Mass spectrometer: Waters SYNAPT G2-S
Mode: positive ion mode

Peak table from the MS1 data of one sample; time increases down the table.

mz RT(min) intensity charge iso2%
363.303 15.08 2.5e2 - -
618.337 15.08 2.5e2 - -
694.610 15.08 2.3e2 - -
778.641 15.10 4.0e2 - -
366.406 15.10 4.0e2 - -
800.622 15.10 3.7e2 - -
764.205 15.10 2.8e2 - -
407.329 15.10 2.5e2 - -
579.653 15.10 2.5e2 - -
430.432 15.10 2.4e2 - -
663.446 15.10 2.3e2 - -
556.430 15.11 3.5e2 - -
653.562 15.11 3.5e2 - -
625.540 15.11 2.8e2 - -
570.449 15.11 2.6e2 - -
745.551 15.11 2.5e2 - -
730.527 15.11 2.3e2 - -
217.101 15.13 3.3e2 - -
346.306 15.13 3.0e2 - -
371.094 15.13 2.6e2 - -
723.645 15.13 2.3e2 - -
297.041 15.15 4.7e2 - -
793.661 15.15 4.5e2 - -
786.598 15.15 4.4e2 1 -
799.225 15.15 3.8e2 - -
395.160 15.15 3.2e2 - -
304.080 15.15 3.2e2 - -
845.686 15.15 3.1e2 - -
371.058 15.15 2.9e2 - -
801.578 15.15 2.6e2 - -
229.047 15.15 2.3e2 - -
418.236 15.17 4.2e2 - -
781.133 15.17 4.0e2 - -
505.095 15.17 3.8e2 - -
704.529 15.17 3.3e2 - -
332.348 15.17 2.9e2 - -
404.088 15.17 2.5e2 - -
373.180 15.17 2.2e2 - -
286.307 15.18 3.6e2 - -
776.560 15.18 3.1e2 - -
774.550 15.18 2.9e2 - -
352.210 15.18 2.7e2 - -
775.558 15.18 2.6e2 - -
178.130 15.18 2.3e2 - -
593.428 15.18 2.2e2 - -
135.078 15.20 3.8e2 - -
327.375 15.20 2.4e2 - -
821.538 15.20 2.3e2 - -
704.506 15.22 3.0e2 - -
693.164 15.22 2.2e2 - -
302.097 15.23 4.9e2 - -
800.598 15.23 4.5e2 - -
224.089 15.23 4.3e2 - -
815.635 15.23 3.2e2 - -
346.340 15.23 3.0e2 - -
589.508 15.23 2.8e2 - -
726.513 15.23 2.6e2 - -
393.238 15.23 2.5e2 - -
310.162 15.25 3.4e2 - -
124.963 15.25 2.3e2 - -
424.195 15.27 4.5e2 - -
750.537 15.27 4.1e2 - -
306.300 15.27 4.0e2 - -
278.099 15.27 3.9e2 - -
710.196 15.27 3.4e2 - -
318.071 15.27 3.0e2 - -
728.556 15.27 3.0e2 - -
316.080 15.27 2.8e2 - -
364.136 15.27 2.6e2 - -
689.512 15.27 2.3e2 - -
519.128 15.29 4.1e2 - -
767.517 15.29 3.9e2 - -
502.487 15.29 3.8e2 - -
303.060 15.29 3.6e2 - -
668.585 15.29 3.2e2 - -
232.092 15.29 2.8e2 - -
152.105 15.29 2.8e2 - -
361.063 15.29 2.5e2 - -
377.092 15.30 3.0e2 - -
127.073 15.32 4.4e2 - -
280.113 15.32 4.2e2 - -
764.202 15.32 3.4e2 - -
663.440 15.32 3.1e2 - -
403.094 15.35 5.4e2 - -
615.166 15.35 4.3e2 - -
705.122 15.35 4.1e2 - -
240.229 15.35 3.9e2 - -
333.049 15.35 2.8e2 - -
356.368 15.35 2.8e2 - -
531.522 15.35 2.6e2 - -
802.578 15.35 2.3e2 - -
706.608 15.37 4.9e2 - -
744.542 15.37 4.8e2 - -
814.577 15.37 3.4e2 - -
283.041 15.37 3.1e2 - -
237.072 15.37 2.9e2 - -
543.560 15.37 2.5e2 - -
132.100 15.38 4.8e2 - -
689.194 15.38 4.3e2 - -
208.092 15.38 3.7e2 - -
